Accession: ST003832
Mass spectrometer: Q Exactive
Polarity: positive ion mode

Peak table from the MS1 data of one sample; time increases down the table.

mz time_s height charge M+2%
481.042 503 5.9e4 - -
142.050 503 5.8e4 - -
189.057 503 5.8e4 - -
371.110 503 5.7e4 - -
393.100 503 5.6e4 - -
128.071 503 5.3e4 - -
447.072 505 2.3e5 - -
428.119 505 1.2e5 - -
382.114 505 9.0e4 - -
105.074 505 6.7e4 - -
374.155 505 5.8e4 - -
514.138 505 5.5e4 - -
233.113 505 5.3e4 - -
145.061 505 5.0e4 - -
142.086 505 4.8e4 - -
308.090 506 3.3e5 - -
325.031 506 2.1e5 - -
235.092 506 1.5e5 - -
318.026 506 1.4e5 - -
298.076 506 1.1e5 - -
200.017 506 1.1e5 - -
353.099 506 9.3e4 - -
174.076 506 8.0e4 - -
126.019 506 6.4e4 - -
318.062 506 5.9e4 - -
289.054 506 4.8e4 - -
234.077 508 4.6e5 - -
257.077 508 4.4e5 - -
349.076 508 3.6e5 - -
354.084 508 2.6e5 - -
268.102 508 2.3e5 - -
230.006 508 1.9e5 - -
372.094 508 1.2e5 - -
190.071 508 1.1e5 - -
346.124 508 1.1e5 - -
255.058 508 1.1e5 - -
216.087 508 9.6e4 - -
291.082 508 9.0e4 - -
131.045 508 5.8e4 - -
178.035 509 3.4e5 - -
189.196 509 3.1e5 - -
130.050 509 3.1e5 - -
278.087 509 2.6e5 - -
376.065 509 2.4e5 - -
322.106 509 2.1e5 - -
293.097 509 1.8e5 - -
391.115 509 1.6e5 - -
166.090 509 1.6e5 - -
212.087 509 1.4e5 - -
320.078 509 1.4e5 - -
291.068 509 1.4e5 - -
410.129 509 1.4e5 - -
371.058 509 1.2e5 - -
377.049 509 1.1e5 - -
201.016 509 1.1e5 - -
342.119 509 1.0e5 - -
218.066 509 8.8e4 - -
207.098 509 8.5e4 - -
263.087 509 8.4e4 - -
212.013 509 7.8e4 - -
274.067 509 7.0e4 - -
306.081 509 5.8e4 - -
251.095 509 5.4e4 - -
171.077 509 5.4e4 - -
162.076 511 2.6e5 - -
248.016 511 2.2e5 - -
128.034 511 2.0e5 - -
276.195 511 1.9e5 - -
233.027 511 1.7e5 - -
312.037 511 1.6e5 - -
164.055 511 1.3e5 - -
293.084 511 1.3e5 - -
329.006 511 1.3e5 - -
319.064 511 1.2e5 - -
342.060 511 1.2e5 - -
331.077 511 1.1e5 - -
231.061 511 1.0e5 - -
359.039 511 9.8e4 - -
79.228 511 9.7e4 - -
358.054 511 9.5e4 - -
273.069 511 9.0e4 - -
258.045 511 9.0e4 - -
336.073 511 7.9e4 - -
309.093 511 5.1e4 - -
239.139 512 4.4e5 1 -
176.055 512 4.1e5 - -
147.029 512 4.0e5 - -
221.113 512 3.6e5 - -
400.125 512 3.6e5 - -
229.082 512 3.6e5 - -
215.066 512 3.4e5 - -
231.097 512 2.8e5 - -
401.214 512 2.8e5 - -
721.054 512 2.7e5 - -
129.018 512 2.6e5 - -
290.055 512 2.4e5 - -
307.082 512 2.3e5 - -
157.013 512 2.0e5 - -
117.114 512 1.8e5 - -
314.084 512 1.7e5 - -
248.089 512 1.6e5 - -
189.051 512 1.2e5 - -
175.024 512 1.2e5 - -
386.049 512 1.2e5 - -
220.081 512 1.1e5 - -
238.092 512 1.1e5 - -
613.152 512 9.2e4 - -
250.988 512 9.1e4 - -
342.103 512 7.1e4 - -
342.044 514 4.8e5 - -
280.102 514 4.6e5 - -
250.092 514 4.6e5 - -
177.043 514 4.4e5 - -
179.041 514 3.9e5 - -
707.075 514 3.8e5 - -
285.046 514 3.6e5 - -
410.109 514 3.5e5 - -
194.102 514 3.4e5 - -
287.043 514 2.7e5 - -
202.035 514 2.4e5 - -
366.119 514 2.4e5 - -
283.049 514 2.3e5 - -
266.087 514 1.9e5 - -
111.008 514 1.9e5 - -
395.046 514 1.8e5 - -
187.071 514 1.5e5 - -
364.067 514 1.4e5 - -
658.066 514 1.2e5 - -
79.007 514 1.2e5 - -
213.094 514 1.2e5 - -
140.034 514 1.2e5 - -
118.050 514 1.2e5 - -
344.041 514 1.1e5 - -
381.094 514 9.6e4 - -
158.045 514 9.4e4 - -
285.083 514 9.3e4 - -
208.082 514 8.7e4 - -
269.074 514 8.5e4 - -
468.134 514 8.4e4 - -
250.051 514 8.4e4 - -
141.066 514 7.6e4 - -
112.039 514 7.1e4 - -
473.143 514 6.9e4 - -
262.103 514 6.9e4 - -
405.135 514 6.8e4 - -
236.113 514 6.1e4 - -
448.050 515 4.8e5 - -
375.198 515 3.3e5 - -
274.092 515 3.3e5 - -
391.053 515 3.2e5 - -
393.049 515 2.9e5 - -
265.066 515 2.9e5 - -
329.119 515 2.8e5 - -
84.044 515 2.6e5 - -
382.134 515 2.3e5 - -
327.103 515 2.3e5 - -
248.040 515 2.2e5 - -
660.062 515 2.2e5 - -
450.047 515 2.1e5 - -
495.062 515 1.7e5 - -
181.038 515 1.6e5 - -
389.056 515 1.6e5 - -
264.088 515 1.6e5 - -
226.180 515 1.5e5 - -
189.985 515 1.4e5 - -
307.065 515 1.3e5 - -
270.022 515 1.3e5 - -
552.059 515 1.3e5 - -
230.113 515 1.3e5 - -
79.450 515 1.2e5 - -
415.028 515 1.2e5 - -
121.063 515 1.2e5 - -
159.040 515 1.2e5 - -
144.066 515 1.1e5 - -
409.113 515 1.0e5 - -
292.113 515 9.8e4 - -
194.066 515 9.7e4 - -
228.090 515 9.2e4 - -
373.208 515 8.1e4 - -
78.785 515 7.8e4 - -
95.060 515 7.2e4 - -
442.059 517 3.0e5 - -
194.085 517 2.7e5 - -
316.119 517 2.0e5 - -
503.050 517 2.0e5 - -
409.077 517 1.9e5 - -
607.060 517 1.6e5 - -
605.062 517 1.3e5 - -
317.181 517 1.1e5 - -
656.069 517 9.8e4 - -
161.092 517 9.8e4 - -
367.094 517 9.7e4 - -
143.057 517 9.7e4 - -
328.114 517 9.6e4 - -
378.115 517 8.9e4 - -
284.098 517 8.4e4 - -
550.063 517 7.9e4 - -
159.051 517 5.0e4 - -
332.146 518 3.2e5 - -
310.124 518 1.5e5 - -
